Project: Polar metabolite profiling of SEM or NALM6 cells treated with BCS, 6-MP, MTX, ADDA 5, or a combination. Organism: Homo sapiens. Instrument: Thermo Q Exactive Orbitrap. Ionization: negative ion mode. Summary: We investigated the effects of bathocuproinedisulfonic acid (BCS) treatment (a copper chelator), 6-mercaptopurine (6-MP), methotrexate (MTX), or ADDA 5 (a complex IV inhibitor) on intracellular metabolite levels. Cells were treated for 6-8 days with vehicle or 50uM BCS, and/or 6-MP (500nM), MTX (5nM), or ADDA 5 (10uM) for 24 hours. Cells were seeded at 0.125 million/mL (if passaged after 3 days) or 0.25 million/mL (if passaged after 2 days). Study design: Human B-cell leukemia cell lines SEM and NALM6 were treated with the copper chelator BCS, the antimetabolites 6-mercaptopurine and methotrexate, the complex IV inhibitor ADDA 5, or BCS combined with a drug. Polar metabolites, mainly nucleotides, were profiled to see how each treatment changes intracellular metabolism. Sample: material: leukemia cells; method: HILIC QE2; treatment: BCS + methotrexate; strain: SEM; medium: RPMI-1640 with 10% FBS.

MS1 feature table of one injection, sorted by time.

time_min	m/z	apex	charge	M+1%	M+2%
10.52	166.016	5.4e5	-	-	-
10.52	325.078	3.3e5	-	-	-
10.52	520.004	2.4e5	1	26	-
10.52	202.037	2.0e5	-	-	-
10.52	242.031	1.9e5	-	-	-
10.52	573.107	1.6e5	-	-	-
10.54	574.091	3.1e5	1	28	-
10.54	456.993	2.3e5	-	-	-
10.54	459.001	2.1e5	-	-	-
10.55	184.026	9.7e5	-	-	-
10.55	438.983	6.6e5	1	16	-
10.55	119.000	4.4e5	-	-	-
10.55	155.001	2.8e5	-	-	-
10.55	301.068	2.1e5	1	13	-
10.55	409.033	1.8e5	-	-	-
10.57	382.064	8.4e5	-	-	-
10.57	338.074	5.0e5	-	-	-
10.57	260.041	1.9e5	-	-	-
10.57	381.080	1.7e5	-	-	-
10.57	201.005	1.1e6	-	-	-
10.59	453.994	3.0e5	-	-	-
10.60	232.047	2.6e5	-	-	-
10.60	199.171	2.4e5	-	-	-
10.60	261.109	2.3e5	-	-	-
10.60	176.058	1.9e5	-	-	-
10.60	312.094	1.8e5	-	-	-
10.60	163.034	1.6e5	-	-	-
10.60	229.012	1.6e5	-	-	-
10.62	190.073	5.1e5	-	-	-
10.62	154.982	3.5e5	-	-	-
10.62	122.026	2.0e5	-	-	-
10.62	596.073	1.7e5	-	-	-
10.62	200.975	1.7e5	-	-	-
10.67	482.082	1.5e5	-	-	-
10.67	407.084	2.2e5	-	-	-
10.67	467.045	1.9e5	-	-	-
10.70	333.060	1.1e6	1	10	-
10.70	86.025	7.2e5	-	-	-
10.70	323.062	6.7e5	1	12	-
10.70	172.026	3.7e5	-	-	-
10.72	259.023	9.3e5	1	6	-
10.72	343.042	2.1e5	-	-	-
10.72	421.099	1.6e5	-	-	-
10.77	578.961	2.0e6	1	28	16
10.77	335.976	4.5e5	-	-	-
10.77	379.966	3.6e5	-	-	-
10.80	392.016	1.6e6	-	-	-
10.80	394.032	7.7e5	-	-	-
10.80	361.023	6.5e5	-	-	-
10.80	318.016	4.0e5	-	-	-
10.80	333.028	3.8e5	1	14	-
10.80	348.026	3.8e5	-	-	-
10.80	453.089	3.1e5	1	17	-
10.80	292.068	2.9e5	1	19	-
10.80	107.025	2.4e5	-	-	-
10.80	198.987	2.3e5	-	-	-
10.80	215.033	1.9e5	-	-	-
10.80	203.001	1.8e5	-	-	-
10.80	105.017	1.5e5	-	-	-
10.80	337.042	1.5e5	-	-	-
10.80	201.039	1.5e5	-	-	-
10.81	377.017	2.1e6	1	11	3
10.81	321.028	2.3e5	-	-	-
10.82	319.012	1.5e6	1	8	-
10.82	349.023	1.4e6	1	15	-
10.82	362.006	1.0e6	-	-	-
10.82	106.024	7.6e5	-	-	-
10.82	376.021	5.7e5	-	-	-
10.82	365.054	5.6e5	1	10	-
10.82	360.026	2.1e5	-	-	-
10.82	392.028	2.1e5	-	-	-
10.82	369.032	2.1e5	-	-	-
10.82	275.022	2.0e5	-	-	-
10.82	396.972	1.9e5	-	-	-
10.82	239.078	1.8e5	-	-	-
10.82	291.017	1.7e5	-	-	-
10.84	531.055	2.1e5	1	26	-
10.84	78.959	5.3e5	-	-	-
10.84	242.055	5.0e5	-	-	-
10.84	125.026	4.6e5	-	-	-
10.84	182.034	2.2e5	-	-	-
10.84	476.048	2.1e5	-	-	-
10.84	247.027	1.9e5	-	-	-
10.84	264.073	1.9e5	-	-	-
10.86	243.063	2.2e6	1	11	-
10.86	364.992	4.0e5	-	-	-
10.86	602.989	3.7e5	-	-	-
10.86	260.993	3.7e5	-	-	-
10.86	276.988	3.2e5	-	-	-
10.86	572.978	2.2e5	-	-	-
10.86	564.964	1.7e5	-	-	-
10.87	183.042	4.0e5	-	-	-
10.87	121.042	3.9e5	-	-	-
10.87	523.070	2.0e5	1	32	-
10.87	367.040	1.5e5	-	-	-
10.89	691.126	2.1e5	1	33	-
10.89	359.007	2.0e5	-	-	-
10.89	192.052	1.5e6	-	-	-
10.89	465.089	1.3e6	-	-	-
10.89	168.992	4.8e5	-	-	-
10.89	350.074	4.2e5	1	17	-
10.89	213.053	4.0e5	-	-	-
10.89	322.078	3.5e5	-	-	-
10.89	139.053	2.7e5	-	-	-
10.89	445.054	2.4e5	-	-	-
10.89	255.063	2.2e5	-	-	-
10.89	553.080	2.0e5	-	-	-
10.91	356.063	3.2e5	1	9	-
10.91	283.057	2.5e5	-	-	-
10.92	134.047	2.8e5	-	-	-
10.92	236.042	2.4e5	-	-	-
10.92	123.058	2.0e5	-	-	-
10.92	272.041	1.9e5	-	-	-
10.92	193.036	1.9e5	-	-	-
10.92	295.055	1.7e5	-	-	-
10.92	206.031	1.7e5	-	-	-
10.94	88.988	8.0e5	-	-	-
10.94	170.995	7.3e5	-	-	-
10.94	290.100	3.5e5	-	-	-
10.94	365.037	3.1e5	-	-	-
10.94	466.092	2.4e5	-	-	-
10.94	257.042	2.3e5	-	-	-
10.96	266.088	1.2e6	1	13	-
10.97	289.033	1.1e6	-	-	-
10.97	338.073	9.4e5	-	-	-
10.97	218.031	3.2e5	-	-	-
10.97	389.018	2.6e5	-	-	-
10.97	237.026	2.2e5	-	-	-
10.97	166.055	1.5e5	-	-	-
10.99	74.025	3.5e5	-	-	-
10.99	118.016	3.1e5	-	-	-
10.99	146.011	2.5e5	-	-	-
10.99	452.050	2.2e5	-	-	-
10.99	149.010	1.9e5	-	-	-
10.99	174.014	1.8e5	-	-	-
10.99	306.084	1.7e5	-	-	-
10.99	361.042	1.7e5	-	-	-
10.99	537.055	1.6e5	-	-	-
10.99	116.984	1.6e5	-	-	-
11.02	201.053	1.8e5	-	-	-
11.02	116.037	1.5e5	-	-	-
11.04	581.095	2.0e5	-	-	-
11.07	332.063	2.2e6	-	-	-
11.07	378.037	3.1e5	-	-	-
11.07	273.025	2.1e5	-	-	-
11.07	422.792	1.7e5	-	-	-
11.07	81.046	1.7e5	-	-	-
11.09	135.040	5.1e5	-	-	-
11.09	350.042	4.2e5	-	-	-
11.09	208.047	3.3e5	-	-	-
11.09	497.056	2.5e5	-	-	-
11.09	452.983	1.7e5	-	-	-
11.09	574.091	1.7e5	-	-	-
11.11	534.970	5.5e5	1	22	-
11.11	573.107	3.3e5	-	-	-
11.11	306.052	2.2e5	-	-	-
11.12	89.024	1.5e6	-	-	-
11.12	379.033	1.1e6	-	-	-
11.12	282.020	6.1e5	-	-	-
11.12	278.057	2.6e5	-	-	-
11.12	159.031	2.3e5	-	-	-
11.12	744.086	2.1e5	-	-	-
11.12	331.494	2.1e5	-	-	-
11.12	563.936	2.1e5	-	-	-
11.12	423.248	2.0e5	-	-	-
11.12	367.089	1.8e5	-	-	-
11.12	95.980	1.8e5	-	-	-
11.12	311.062	1.7e5	-	-	-
11.12	448.074	1.5e5	-	-	-
11.14	647.007	1.0e6	1	25	9
11.14	279.053	9.7e5	1	11	-
11.14	264.474	8.8e5	-	-	-
11.14	367.487	8.4e5	2	35	-
11.14	72.993	7.2e5	-	-	-
11.14	516.974	3.1e5	2	39	-
11.14	333.067	3.1e5	-	-	-
11.14	307.067	2.6e5	-	-	-
11.14	423.061	2.5e5	-	-	-
11.14	422.796	2.2e5	-	-	-
11.14	587.980	2.1e5	1	36	-
11.14	625.937	1.5e5	-	-	-
11.16	438.983	1.4e6	-	-	-
11.16	392.904	1.1e6	-	-	-
11.16	117.021	1.7e6	-	-	-
11.16	415.037	1.5e6	1	15	-
11.16	134.049	1.5e6	-	-	-
11.16	88.988	1.5e6	-	-	-
11.16	78.959	8.7e5	-	-	-
11.16	100.040	4.0e5	-	-	-
11.16	545.969	3.9e5	-	-	-
11.16	158.926	3.2e5	-	-	-
11.16	156.014	2.3e5	-	-	-
11.16	447.992	2.2e5	-	-	-
11.16	171.140	1.9e5	-	-	-
11.16	571.092	1.8e5	-	-	-
11.18	528.960	1.5e6	-	-	-
11.18	307.048	1.0e6	-	-	-
11.18	529.956	9.4e5	1	11	-
11.19	437.019	1.3e6	1	16	9
11.19	507.993	9.1e5	1	14	-
